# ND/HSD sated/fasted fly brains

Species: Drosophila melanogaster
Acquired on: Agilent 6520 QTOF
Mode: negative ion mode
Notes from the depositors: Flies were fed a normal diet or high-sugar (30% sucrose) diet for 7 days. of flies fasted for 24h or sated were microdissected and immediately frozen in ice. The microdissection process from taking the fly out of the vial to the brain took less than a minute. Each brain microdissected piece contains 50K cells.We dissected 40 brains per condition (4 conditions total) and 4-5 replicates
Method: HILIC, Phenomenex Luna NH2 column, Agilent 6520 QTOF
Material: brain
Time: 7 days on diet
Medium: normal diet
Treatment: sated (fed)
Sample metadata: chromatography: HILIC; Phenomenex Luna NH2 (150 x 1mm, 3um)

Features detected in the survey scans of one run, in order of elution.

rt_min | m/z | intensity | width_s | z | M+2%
0.12 | 414.864 | 7.9e2 | 6 | - | -
0.17 | 476.843 | 7.3e2 | 15 | - | -
0.20 | 1030.017 | 7.2e2 | 9 | - | -
0.27 | 254.902 | 8.0e2 | 10 | - | -
0.27 | 414.869 | 6.9e2 | 36 | - | -
0.33 | 247.047 | 1.4e3 | 9 | - | -
0.33 | 174.060 | 6.8e2 | 10 | - | -
0.35 | 120.037 | 1.7e3 | 7 | - | -
0.35 | 233.044 | 1.3e3 | 10 | - | -
0.35 | 285.047 | 1.1e3 | 19 | - | -
0.35 | 150.936 | 9.0e2 | 73 | - | -
0.35 | 119.134 | 8.1e2 | 6 | - | -
0.37 | 177.042 | 1.4e3 | 8 | - | -
0.37 | 209.068 | 9.4e2 | 39 | - | -
0.37 | 176.931 | 6.8e2 | 9 | - | -
0.38 | 176.928 | 9.5e2 | 10 | - | -
0.40 | 214.908 | 8.1e2 | 10 | - | -
0.40 | 476.834 | 6.8e2 | 8 | - | -
0.45 | 534.801 | 8.8e2 | 9 | - | -
0.45 | 137.935 | 7.1e2 | 64 | - | -
0.47 | 440.870 | 8.2e2 | 24 | - | -
0.50 | 234.922 | 1.3e3 | 68 | - | -
0.50 | 134.974 | 8.8e2 | 9 | - | -
0.50 | 199.172 | 6.6e2 | 7 | - | -
0.55 | 212.914 | 8.5e2 | 28 | - | -
0.57 | 534.809 | 8.4e2 | 17 | - | -
0.58 | 312.902 | 9.8e2 | 9 | - | -
0.60 | 398.861 | 9.7e2 | 37 | - | -
0.63 | 152.933 | 7.8e2 | 24 | - | -
0.67 | 253.018 | 6.6e2 | 16 | - | -
0.68 | 120.039 | 1.0e3 | 15 | - | -
0.70 | 337.898 | 1.5e3 | 65 | - | -
0.70 | 138.937 | 9.4e2 | 9 | - | -
0.70 | 312.907 | 9.4e2 | 53 | - | -
0.70 | 254.904 | 7.9e2 | 26 | - | -
0.70 | 261.054 | 6.9e2 | 7 | - | -
0.72 | 288.907 | 1.6e3 | 10 | - | -
0.73 | 318.887 | 6.7e2 | 48 | - | -
0.75 | 247.052 | 1.1e3 | 15 | - | -
0.75 | 293.889 | 7.5e2 | 15 | - | -
